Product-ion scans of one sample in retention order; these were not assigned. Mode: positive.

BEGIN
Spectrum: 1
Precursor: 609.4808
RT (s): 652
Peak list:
• 87.0430;4
• 226.9486;2
• 327.2267;70
• 328.2312;13
• 588.3909;1
• 606.4326;2
• 609.4806;100
END

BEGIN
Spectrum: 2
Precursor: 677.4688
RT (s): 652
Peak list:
• 283.2640;18
• 284.2628;3
• 293.9498;2
• 327.2275;35
• 328.2294;6
• 337.1024;57
• 338.1060;7
• 365.1345;100
• 366.1417;18
• 609.4839;49
• 610.4865;20
• 611.4880;7
• 631.4000;5
• 675.4438;5
• 675.9508;4
• 677.4698;20
END

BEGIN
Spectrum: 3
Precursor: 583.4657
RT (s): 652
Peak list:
• 87.0432;5
• 142.9352;6
• 168.1095;6
• 185.1519;5
• 206.1395;9
• 235.1628;6
• 242.2748;8
• 243.9380;5
• 256.1283;6
• 265.2493;6
• 283.2303;5
• 283.2563;16
• 284.2683;11
• 299.1935;9
• 301.2094;54
• 302.2162;31
• 312.3091;9
• 327.2258;96
• 328.2333;18
• 380.0026;5
• 416.7724;6
• 417.4092;5
• 444.8723;6
• 450.3902;6
• 505.8440;5
• 518.3286;7
• 553.3370;7
• 579.1093;6
• 580.4860;6
• 581.2784;14
• 581.4893;8
• 581.5260;7
• 583.4670;100
END

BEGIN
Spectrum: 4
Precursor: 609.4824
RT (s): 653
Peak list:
• 327.2261;55
• 328.2300;12
• 609.4824;100
END

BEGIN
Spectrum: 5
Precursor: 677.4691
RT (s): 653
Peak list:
• 181.0565;2
• 283.2633;17
• 284.2677;5
• 327.2273;46
• 328.2271;6
• 337.1028;45
• 338.1079;14
• 365.0739;3
• 365.1368;100
• 366.1403;23
• 367.1437;3
• 609.4835;58
• 610.4835;35
• 611.4905;6
• 674.5618;3
• 675.4474;7
• 675.5530;3
• 675.9473;4
• 677.4698;27
END

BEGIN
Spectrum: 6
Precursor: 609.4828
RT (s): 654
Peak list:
• 327.2279;77
• 328.2297;12
• 329.2339;2
• 609.4834;100
END

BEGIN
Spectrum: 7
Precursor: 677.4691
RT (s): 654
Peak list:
• 283.2640;19
• 284.2650;2
• 327.1586;2
• 327.2273;44
• 328.2330;9
• 337.1044;47
• 338.1113;10
• 359.1850;2
• 365.1366;100
• 366.1400;21
• 367.1364;2
• 609.4825;50
• 610.4860;21
• 611.4880;4
• 611.5171;3
• 631.4080;3
• 675.4505;5
• 675.5251;2
• 677.4747;11
END

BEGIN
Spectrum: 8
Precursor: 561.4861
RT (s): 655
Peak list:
• 85.1020;2
• 95.0867;3
• 109.0995;6
• 123.1142;2
• 125.0936;3
• 139.0717;4
• 149.1314;3
• 151.1608;3
• 155.1737;4
• 177.1643;4
• 181.1446;2
• 199.1621;2
• 209.1923;3
• 229.1424;3
• 247.2419;6
• 265.2480;13
• 272.1840;2
• 283.2389;2
• 283.2644;7
• 300.9735;2
• 305.2445;4
• 338.1100;2
• 345.4230;2
• 368.2465;2
• 402.0708;2
• 511.4839;3
• 524.3535;2
• 547.5157;3
• 555.1594;2
• 558.4345;2
• 559.3803;53
• 559.4645;4
• 559.5189;45
• 559.8015;3
• 559.8751;5
• 561.4860;100
END

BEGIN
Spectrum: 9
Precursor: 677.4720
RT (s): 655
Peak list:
• 283.2649;18
• 284.2694;4
• 285.2661;3
• 327.2272;41
• 328.2235;5
• 337.1060;52
• 338.1115;12
• 365.1382;100
• 366.1363;16
• 607.3929;3
• 609.4839;68
• 610.4862;28
• 611.4915;8
• 612.5058;4
• 617.2560;2
• 631.3990;4
• 675.4525;8
• 675.5570;2
• 675.9514;4
• 677.4691;19
END

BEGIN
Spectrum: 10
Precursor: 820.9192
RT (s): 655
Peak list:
• 81.0323;13
• 87.0437;14
• 99.0840;18
• 101.0958;20
• 175.1349;28
• 327.2243;15
• 409.2736;16
• 409.7713;17
• 467.3132;24
• 496.8318;21
• 525.3563;16
• 554.3586;24
• 583.3915;31
• 583.8943;20
• 670.4630;16
• 679.4661;13
• 680.4634;13
• 699.9783;17
• 737.5004;34
• 795.5507;16
• 796.5430;17
• 806.5508;16
• 817.0798;19
• 817.5699;15
• 818.2521;19
• 820.9151;100
END

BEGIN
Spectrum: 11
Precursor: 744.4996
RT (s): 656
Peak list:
• 81.0313;8
• 87.0434;11
• 101.1005;4
• 121.1036;4
• 203.1267;7
• 232.1702;5
• 257.1658;4
• 309.2812;16
• 310.2814;5
• 316.2100;4
• 327.1873;6
• 327.2262;35
• 328.2365;8
• 447.2929;5
• 609.4863;52
• 610.4927;14
• 677.4891;8
• 725.4894;5
• 725.8401;11
• 726.1677;11
• 728.8309;5
• 740.5117;4
• 740.6125;6
• 741.2077;6
• 741.4757;6
• 741.5681;6
• 741.6341;6
• 742.5076;10
• 742.8472;32
• 744.5025;100
END

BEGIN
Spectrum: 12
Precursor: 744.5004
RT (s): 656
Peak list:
• 87.0434;11
• 99.0814;3
• 117.0926;3
• 257.1540;4
• 295.8575;6
• 309.2797;8
• 315.2057;4
• 327.2285;34
• 328.2354;7
• 423.2699;4
• 592.9099;4
• 609.4835;54
• 610.4846;11
• 611.4894;4
• 677.4716;6
• 701.4808;5
• 725.1497;4
• 725.4936;14
• 725.8423;12
• 726.1646;3
• 741.1863;5
• 741.4827;6
• 741.5708;8
• 742.0045;7
• 742.5279;18
• 742.8450;31
• 744.5024;100
END

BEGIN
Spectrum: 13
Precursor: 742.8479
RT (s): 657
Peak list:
• 81.0315;11
• 87.0441;45
• 101.0726;10
• 117.0928;12
• 175.1382;26
• 200.1246;19
• 327.2293;73
• 328.2393;18
• 341.1969;14
• 410.9910;11
• 412.2685;12
• 587.4998;14
• 609.4867;100
• 610.4888;68
• 725.5046;21
• 729.1713;20
• 729.4960;18
• 739.5299;25
• 739.6058;87
• 739.9980;15
• 740.6176;26
• 740.8666;27
END

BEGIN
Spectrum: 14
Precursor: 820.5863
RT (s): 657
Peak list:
• 99.0798;24
• 157.1225;16
• 175.1328;21
• 233.1710;16
• 325.2190;20
• 363.9135;22
• 438.2921;17
• 447.2921;19
• 467.3096;14
• 487.3276;12
• 496.3278;18
• 505.3379;14
• 525.3540;15
• 563.3777;13
• 583.3986;15
• 621.4158;13
• 641.4510;15
• 670.4469;12
• 679.4657;14
• 737.4996;16
• 795.5606;20
• 796.5505;16
• 816.5752;20
• 817.0742;16
• 817.5435;16
• 817.6743;12
• 818.2400;14
• 818.9393;23
• 820.5800;100
END

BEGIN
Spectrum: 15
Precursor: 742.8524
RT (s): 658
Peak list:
• 81.0321;16
• 87.0442;38
• 117.0892;10
• 203.1275;12
• 229.1460;14
• 287.1926;12
• 327.2258;80
• 328.2357;10
• 337.1158;12
• 417.2428;9
• 494.3557;8
• 609.4848;100
• 610.4802;22
• 611.5104;8
• 725.5056;13
• 725.8407;15
• 739.4834;10
• 739.6072;25
• 739.7731;11
• 740.4691;8
• 740.5298;13
• 740.6049;30
• 740.8598;8
• 741.2039;10
• 742.8555;44
END

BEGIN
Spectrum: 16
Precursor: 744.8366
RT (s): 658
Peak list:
• 81.0311;7
• 87.0439;10
• 99.0799;4
• 117.0930;4
• 186.1231;4
• 200.1286;6
• 229.1515;4
• 315.3215;4
• 327.2274;12
• 328.2331;5
• 401.2265;6
• 587.4948;4
• 609.4880;24
• 610.4845;9
• 687.8052;4
• 725.4951;7
• 725.8344;12
• 741.5115;5
• 741.5910;4
• 741.9988;5
• 742.0775;5
• 742.5096;26
• 742.8513;24
• 743.0249;4
• 743.1783;10
• 744.8379;100
END

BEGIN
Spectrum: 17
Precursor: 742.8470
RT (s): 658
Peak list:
• 87.0443;100
• 157.1235;20
• 203.1306;12
• 233.1824;18
• 327.2300;60
• 328.2274;12
• 337.1007;14
• 341.2026;13
• 401.2333;22
• 515.3240;14
• 609.4858;75
• 610.4978;24
• 725.4948;40
• 729.4876;12
• 739.5391;12
• 739.6081;76
• 739.7584;32
• 740.0026;14
• 740.5618;19
• 740.6095;34
• 740.8607;12
• 741.1891;16
• 742.8454;85
END

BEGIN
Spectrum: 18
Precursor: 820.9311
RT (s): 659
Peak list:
• 87.0445;17
• 101.0970;18
• 117.0925;17
• 158.1254;15
• 175.1310;33
• 267.1750;16
• 363.9177;15
• 364.2516;15
• 389.2509;16
• 409.2628;14
• 438.2914;27
• 447.2963;17
• 467.3166;20
• 496.3333;17
• 525.3468;17
• 554.3740;20
• 554.8867;21
• 563.3885;18
• 583.4004;26
• 583.9021;16
• 612.4228;15
• 612.9246;16
• 641.4371;14
• 679.4619;14
• 680.4603;22
• 737.5077;22
• 795.5449;21
• 815.2421;14
• 815.5811;17
• 818.9396;27
• 819.2721;33
• 820.9286;100
END

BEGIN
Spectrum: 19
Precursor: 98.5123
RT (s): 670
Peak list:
• 80.9716;3
• 87.0046;100
• 89.0035;6
• 90.9497;4
• 96.0089;92
• 97.0101;19
END

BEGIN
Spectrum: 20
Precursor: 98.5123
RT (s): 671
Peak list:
• 77.9981;6
• 80.9736;3
• 86.0071;8
• 87.0040;100
• 88.0077;7
• 88.9491;2
• 90.9474;8
• 95.0116;3
• 96.0101;97
• 97.0100;20
END

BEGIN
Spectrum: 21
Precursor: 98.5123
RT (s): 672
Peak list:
• 77.9994;6
• 80.9738;8
• 86.0041;3
• 87.0045;100
• 88.0760;4
• 88.9517;4
• 89.0027;4
• 90.9473;8
• 95.0118;3
• 96.0094;89
• 97.0090;15
END

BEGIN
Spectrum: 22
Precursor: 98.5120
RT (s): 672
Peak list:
• 74.9364;2
• 77.9983;12
• 80.9695;4
• 86.0052;3
• 87.0041;100
• 88.0056;10
• 90.9266;3
• 90.9462;12
• 93.0611;5
• 95.0056;6
• 96.0098;91
• 97.0088;20
END

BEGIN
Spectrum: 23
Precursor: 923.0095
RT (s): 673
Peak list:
• 212.9091;3
• 227.9296;4
• 228.9149;3
• 229.9264;4
• 245.9383;13
• 247.9340;21
• 248.9184;3
• 259.9404;3
• 319.9365;4
• 321.9320;10
• 339.9476;6
• 341.9387;13
• 359.9432;5
• 432.9469;5
• 433.9406;7
• 451.9568;5
• 452.9622;3
• 453.9511;9
• 454.9324;4
• 480.9882;3
• 543.9584;8
• 544.9586;3
• 545.9597;8
• 564.7692;3
• 565.9662;18
• 655.9833;4
• 657.8957;4
• 657.9723;6
• 675.9768;7
• 677.9740;28
• 678.9694;6
• 789.9233;6
• 789.9913;61
• 790.9901;6
• 807.9877;4
• 923.0127;100
END

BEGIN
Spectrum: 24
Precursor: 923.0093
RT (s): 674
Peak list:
• 99.0470;2
• 105.0382;2
• 167.9362;2
• 175.9937;3
• 185.9492;3
• 229.9229;6
• 236.9582;4
• 243.9422;3
• 245.9373;7
• 246.9189;5
• 247.9337;15
• 250.9109;5
• 258.9606;3
• 319.9383;4
• 321.9294;9
• 339.9369;6
• 341.9348;6
• 361.9444;3
• 370.9720;2
• 431.9442;3
• 433.9426;9
• 451.9467;4
• 453.9541;7
• 454.9424;4
• 543.9624;3
• 545.9598;6
• 563.9686;3
• 565.9639;18
• 566.9608;4
• 657.9700;3
• 675.9778;3
• 677.9730;32
• 678.9769;7
• 789.9884;41
• 790.9984;9
• 923.0156;100
END

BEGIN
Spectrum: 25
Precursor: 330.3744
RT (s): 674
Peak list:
• 89.0613;4
• 141.9534;3
• 148.9557;2
• 149.0596;100
• 150.0634;4
• 180.8895;2
• 188.9283;4
• 207.0936;3
• 207.1194;3
• 208.8747;3
• 226.8768;3
• 232.8655;3
• 250.8829;9
• 251.8748;3
• 264.8676;4
• 266.8730;3
• 267.8983;3
• 268.8899;26
• 270.9294;2
• 281.9043;4
• 282.8834;12
• 283.8911;3
• 284.8818;3
• 286.8956;6
• 294.8776;3
• 296.8930;3
• 298.3722;5
• 300.9599;3
• 302.8531;4
• 309.8838;2
• 312.3031;3
• 313.8841;3
• 315.1189;3
• 316.8909;2
• 320.1985;2
• 324.8446;4
END

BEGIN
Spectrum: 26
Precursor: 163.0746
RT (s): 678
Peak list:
• 95.0516;7
• 105.0346;100
• 117.9798;6
• 125.9644;10
• 129.9754;9
• 131.9753;6
• 163.0756;50
END

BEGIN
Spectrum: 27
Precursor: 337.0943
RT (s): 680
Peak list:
• 98.9837;51
• 111.8928;9
• 113.9655;5
• 170.9110;7
• 188.9234;8
• 224.8741;6
• 225.0596;6
• 232.8712;22
• 242.8644;11
• 252.8766;7
• 252.9129;9
• 255.8936;6
• 262.8764;6
• 268.8841;9
• 278.8634;7
• 285.8992;9
• 289.9051;6
• 292.9029;11
• 294.8322;8
• 295.8673;7
• 295.8879;9
• 300.8879;6
• 304.7080;7
• 309.8549;7
• 311.0600;8
• 311.8387;13
• 312.8381;39
• 313.9295;7
• 314.8562;6
• 317.0583;8
• 322.8624;6
• 330.8482;100
• 332.8444;14
• 334.8253;8
• 335.0989;8
• 335.1661;9
END

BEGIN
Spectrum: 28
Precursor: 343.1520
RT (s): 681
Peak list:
• 105.0345;12
• 128.0698;2
• 140.9505;2
• 163.0756;100
• 164.0777;11
• 213.9847;2
• 256.9449;2
• 264.8600;2
• 265.8142;3
• 285.0327;2
• 287.8666;4
• 288.8834;2
• 299.8760;2
• 309.3588;2
• 316.2106;4
• 321.8694;3
END

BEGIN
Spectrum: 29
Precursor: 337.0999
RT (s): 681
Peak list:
• 98.9831;2
• 116.9979;2
• 163.0769;1
• 170.9090;1
• 172.9216;1
• 174.9153;1
• 201.0356;1
• 237.0058;1
• 249.8818;2
• 250.0611;1
• 250.8812;4
• 252.8880;2
• 257.1737;1
• 259.8899;2
• 268.8948;1
• 273.8620;1
• 275.8611;1
• 279.8775;1
• 282.8779;1
• 287.8809;1
• 288.9054;2
• 291.9259;1
• 293.8892;2
• 294.8238;1
• 298.8081;1
• 300.8758;2
• 312.8343;4
• 314.8573;1
• 323.2073;1
• 329.4021;1
• 329.8532;1
• 330.8468;14
• 332.1403;1
• 332.8676;1
• 335.3884;1
• 337.1032;100
END

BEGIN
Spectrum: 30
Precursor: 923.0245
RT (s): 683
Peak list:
• 167.9385;5
• 187.9512;3
• 227.9254;4
• 232.9253;4
• 236.9601;3
• 245.9390;3
• 246.9189;3
• 247.9357;21
• 250.9128;5
• 256.9666;3
• 299.9277;5
• 317.9413;3
• 319.9330;11
• 321.9282;8
• 339.9414;4
• 341.9341;3
• 350.9705;3
• 413.9392;3
• 431.9451;5
• 433.9419;6
• 451.9379;4
• 453.9523;8
• 454.9297;4
• 563.9730;6
• 565.9638;23
• 566.9501;5
• 655.9750;3
• 657.9731;6
• 675.9636;3
• 677.9773;34
• 678.9645;7
• 769.9838;3
• 789.8958;4
• 789.9912;59
• 790.9941;11
• 923.0154;100
END

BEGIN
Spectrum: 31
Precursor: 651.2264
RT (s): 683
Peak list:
• 99.0415;5
• 105.0296;7
• 149.0661;8
• 149.1017;10
• 285.8940;6
• 314.8702;5
• 337.0524;7
• 337.1053;100
• 338.1053;28
• 386.8191;9
• 392.7740;6
• 423.8011;10
• 504.7219;9
• 507.1587;6
• 529.6312;6
• 530.8967;6
• 554.6825;6
• 558.7446;6
• 568.7195;6
• 581.1937;5
• 586.7611;9
• 604.3454;8
• 605.1926;5
• 622.7941;5
• 643.6955;5
• 648.0833;5
END

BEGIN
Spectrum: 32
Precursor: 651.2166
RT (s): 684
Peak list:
• 149.0594;11
• 284.1780;4
• 332.8745;3
• 337.0354;3
• 337.0660;12
• 337.1043;100
• 337.1526;3
• 338.1119;18
• 383.0966;3
• 419.9087;3
• 446.8821;6
• 467.7016;3
• 474.8783;6
• 520.1586;4
• 532.8410;4
• 533.8323;6
• 546.7436;3
• 548.7453;5
• 551.7040;3
• 554.4825;4
• 561.7186;3
• 564.6550;4
• 567.2212;5
• 571.1750;5
• 572.6562;4
• 574.7127;3
• 576.1680;4
• 581.6985;4
• 585.1504;4
• 586.7089;3
• 590.2619;6
• 597.6736;4
• 608.0818;4
• 611.7957;3
• 629.8091;4
• 632.6828;3
END

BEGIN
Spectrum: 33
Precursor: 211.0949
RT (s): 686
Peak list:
• 79.0511;4
• 84.9620;5
• 87.0999;3
• 105.0083;3
• 105.0344;26
• 106.0388;4
• 119.0882;4
• 131.9758;4
• 141.9788;4
• 149.0225;3
• 149.0600;100
• 150.0602;5
• 162.0073;4
• 166.1486;4
• 168.9234;3
• 169.0911;7
• 176.9155;4
• 178.0391;5
• 180.0925;6
• 186.9810;9
• 188.9249;8
• 190.9621;4
• 191.0314;3
• 193.9386;5
• 202.9278;6
• 204.9730;5
• 205.9261;14
• 207.0531;4
• 211.0980;4
END

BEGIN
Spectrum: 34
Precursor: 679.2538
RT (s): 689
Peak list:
• 105.0372;7
• 143.1115;6
• 145.0537;9
• 153.0912;9
• 336.8627;6
• 337.0562;5
• 337.1047;28
• 338.8897;10
• 342.0032;6
• 361.7964;6
• 365.0368;8
• 365.1364;100
• 365.7741;6
• 366.1379;14
• 406.6937;7
• 410.7623;7
• 433.0537;8
• 440.7180;5
• 538.5779;7
• 555.7035;8
• 559.7901;6
• 568.1128;5
• 573.7001;7
• 582.7689;5
• 604.8137;7
• 615.7383;6
• 616.6989;5
• 620.6703;6
• 627.1790;9
• 629.7196;5
• 633.2131;6
• 643.3137;7
• 649.1438;5
END

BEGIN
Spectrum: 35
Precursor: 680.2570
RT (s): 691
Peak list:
• 125.0916;6
• 290.8253;5
• 336.8341;4
• 337.1075;24
• 338.0609;10
• 338.1106;4
• 339.1060;6
• 348.8507;6
• 360.9955;4
• 365.0566;8
• 365.1366;100
• 366.1448;22
• 426.7952;4
• 453.2529;9
• 455.7538;9
• 565.8942;7
• 574.7172;8
• 581.2736;7
• 582.5485;6
• 583.0408;7
• 602.6520;5
• 608.3336;6
• 608.7242;8
• 633.9080;5
• 641.6599;5
END

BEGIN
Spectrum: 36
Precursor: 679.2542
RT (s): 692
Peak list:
• 116.0101;5
• 166.9790;5
• 239.2437;6
• 288.8311;7
• 305.8960;4
• 337.1067;36
• 338.1064;12
• 360.8590;5
• 365.0733;5
• 365.1362;100
• 366.0386;5
• 366.1399;29
• 374.8468;4
• 423.8287;9
• 437.8915;5
• 440.8863;10
• 447.7288;4
• 472.0859;7
• 474.6891;4
• 477.7266;5
• 484.7924;5
• 516.2017;5
• 519.7354;5
• 524.7483;11
• 545.5771;4
• 555.5149;5
• 568.3602;4
• 577.4799;4
• 590.7885;6
• 603.0384;5
• 604.6669;7
• 612.8369;8
• 620.7023;6
• 620.7380;4
• 628.5602;7
• 631.0399;5
END

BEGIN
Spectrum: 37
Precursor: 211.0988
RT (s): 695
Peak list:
• 95.0364;6
• 95.0850;5
• 105.0343;45
• 125.9860;6
• 149.0595;100
• 149.1287;6
• 150.0660;12
• 155.9726;4
• 170.9173;5
• 175.1112;6
• 182.9077;6
• 188.9262;14
• 193.9236;5
• 197.0108;7
END

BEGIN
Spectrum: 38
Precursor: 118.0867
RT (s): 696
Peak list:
• 76.9337;6
• 94.9371;9
• 99.0779;7
• 99.9351;6
• 107.0260;11
• 118.0841;100
END

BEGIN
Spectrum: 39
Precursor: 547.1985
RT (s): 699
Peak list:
• 105.0319;7
• 111.0757;7
• 113.9620;8
• 136.0502;7
• 149.0600;15
• 217.9610;9
• 224.9800;6
• 233.0604;7
• 337.1070;100
• 338.1121;37
• 339.1184;8
• 347.0178;8
• 365.8580;9
• 370.8364;6
• 372.0133;7
• 375.7870;9
• 386.8239;9
• 394.8409;6
• 407.0618;7
• 423.2823;8
• 430.2590;9
• 449.2470;9
• 451.9526;7
• 452.9774;15
• 464.7116;6
• 466.7943;7
• 469.0710;11
• 484.3452;12
• 486.6829;6
• 491.8124;7
• 498.7389;7
• 498.8212;7
• 502.9515;10
• 515.8810;8
• 538.0234;7
• 539.0028;9
END

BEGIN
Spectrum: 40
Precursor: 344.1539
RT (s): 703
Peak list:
• 105.0331;14
• 106.0381;4
• 149.0590;3
• 163.0752;100
• 164.0781;11
• 165.0828;2
END

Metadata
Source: Homo sapiens
Mass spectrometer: maXis
Sample: material: feces
Data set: Danone fermentation study
